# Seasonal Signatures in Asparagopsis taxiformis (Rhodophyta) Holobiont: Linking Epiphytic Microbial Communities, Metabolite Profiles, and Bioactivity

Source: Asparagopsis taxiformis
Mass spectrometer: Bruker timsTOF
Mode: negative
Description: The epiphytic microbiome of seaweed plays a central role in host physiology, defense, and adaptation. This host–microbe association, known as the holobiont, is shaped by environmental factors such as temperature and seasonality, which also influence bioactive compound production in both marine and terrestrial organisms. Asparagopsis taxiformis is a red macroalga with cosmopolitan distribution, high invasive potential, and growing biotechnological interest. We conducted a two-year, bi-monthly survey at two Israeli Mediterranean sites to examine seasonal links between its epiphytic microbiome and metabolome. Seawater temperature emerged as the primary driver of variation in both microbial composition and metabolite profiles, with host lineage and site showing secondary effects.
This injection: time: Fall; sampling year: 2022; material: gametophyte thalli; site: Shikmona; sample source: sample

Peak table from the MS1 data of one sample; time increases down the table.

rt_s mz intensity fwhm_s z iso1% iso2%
511 689.4489 3.3e3 7 - - -
511 403.2885 1.4e3 19 - - -
513 754.9087 5.5e3 20 1 29 -
513 718.9328 4.6e3 24 1 29 43
513 762.9386 1.7e3 20 - - -
513 796.8604 1.4e3 16 - - -
513 215.8384 1.2e3 16 - - -
514 545.1982 4.7e3 8 - - -
514 433.3317 3.6e3 6 - - -
514 525.3431 2.6e3 29 - - -
514 429.2473 2.5e3 84 - - -
514 734.9448 1.7e3 18 - - -
514 778.9533 1.6e3 20 - - -
514 772.9186 1.2e3 17 - - -
515 798.8594 2.2e3 24 - - -
515 908.8290 2.1e3 34 - - -
515 736.9386 2.1e3 36 - - -
515 685.0133 1.5e3 19 - - -
515 593.0371 1.4e3 12 - - -
515 489.2691 1.3e3 31 - - -
515 236.1055 1.2e3 9 - - -
517 184.8832 1.1e3 8 - - -
518 329.2125 2.0e3 5 - - -
518 688.9570 1.6e3 12 - - -
518 510.7235 1.6e3 5 - - -
518 860.8203 1.4e3 15 - - -
519 508.7261 2.4e3 12 - - -
519 816.8707 1.5e3 20 - - -
519 814.8760 1.4e3 35 - - -
519 788.8693 1.3e3 11 - - -
519 778.8957 1.3e3 18 - - -
520 826.9407 2.3e3 18 - - -
520 767.9225 1.7e3 16 - - -
520 664.9888 1.4e3 9 - - -
520 825.9456 1.4e3 12 - - -
520 670.9658 1.2e3 13 - - -
521 629.0111 1.7e3 27 - - -
521 637.0088 1.5e3 10 - - -
521 195.1393 1.4e3 7 - - -
523 484.3057 5.7e3 6 - - -
523 752.8938 2.0e3 29 - - -
523 352.2052 1.2e3 10 - - -
524 365.2186 2.1e3 43 - - -
524 188.9055 1.8e3 72 - - -
524 708.9422 1.7e3 18 - - -
524 568.8552 1.6e3 11 - - -
524 605.0360 1.6e3 7 - - -
524 710.9354 1.4e3 8 - - -
524 784.9275 1.3e3 13 - - -
524 570.8543 1.2e3 10 - - -
526 712.9706 2.1e3 35 - - -
526 270.2521 2.0e3 32 - - -
526 522.3837 1.8e3 8 - - -
526 521.4206 1.5e3 18 - - -
526 641.0153 1.1e3 8 - - -
528 341.2696 3.3e3 8 - - -
528 403.2885 1.6e3 20 - - -
529 534.3031 5.8e3 6 - - -
529 710.9766 2.2e3 13 - - -
531 428.3381 5.1e3 10 - - -
531 350.3071 3.8e3 17 - - -
531 756.9251 3.1e3 18 - - -
531 754.9239 2.3e3 18 - - -
531 676.9990 1.8e3 22 - - -
531 236.7562 1.1e3 15 - - -
533 467.2321 4.3e3 73 - - -
533 674.9988 2.7e3 23 - - -
533 758.9217 2.1e3 24 - - -
533 662.3279 1.4e3 22 - - -
533 316.7395 1.4e3 76 - - -
533 717.0108 1.2e3 8 - - -
534 754.9864 1.3e3 8 - - -
534 648.7636 1.2e3 10 - - -
536 358.2967 8.4e3 7 - - -
536 298.2758 8.0e3 7 - - -
536 677.2741 4.0e3 47 - - -
536 802.9103 3.8e3 14 - - -
536 720.9494 3.1e3 22 - - -
536 718.9479 3.1e3 16 - - -
536 794.9314 2.3e3 26 - - -
536 848.8696 1.7e3 30 - - -
536 830.9055 1.5e3 17 - - -
536 874.8492 1.3e3 17 - - -
536 345.2830 1.2e3 25 - - -
536 242.8304 1.2e3 18 - - -
538 345.0728 8.0e3 8 - - -
538 418.9515 5.9e3 5 - - -
538 323.2210 5.8e3 8 - - -
538 896.5432 5.8e3 8 - - -
538 491.3209 5.4e3 8 - - -
538 337.2365 4.7e3 8 - - -
538 561.4382 4.6e3 8 - - -
538 729.6264 4.4e3 8 1 67 -
538 728.9445 4.2e3 8 - - -
538 295.2264 3.9e3 7 - - -
538 663.5046 3.6e3 7 - - -
538 804.9098 2.9e3 22 - - -
538 377.2985 1.7e3 10 - - -
538 812.9413 1.7e3 7 - - -
538 687.0013 1.3e3 12 - - -
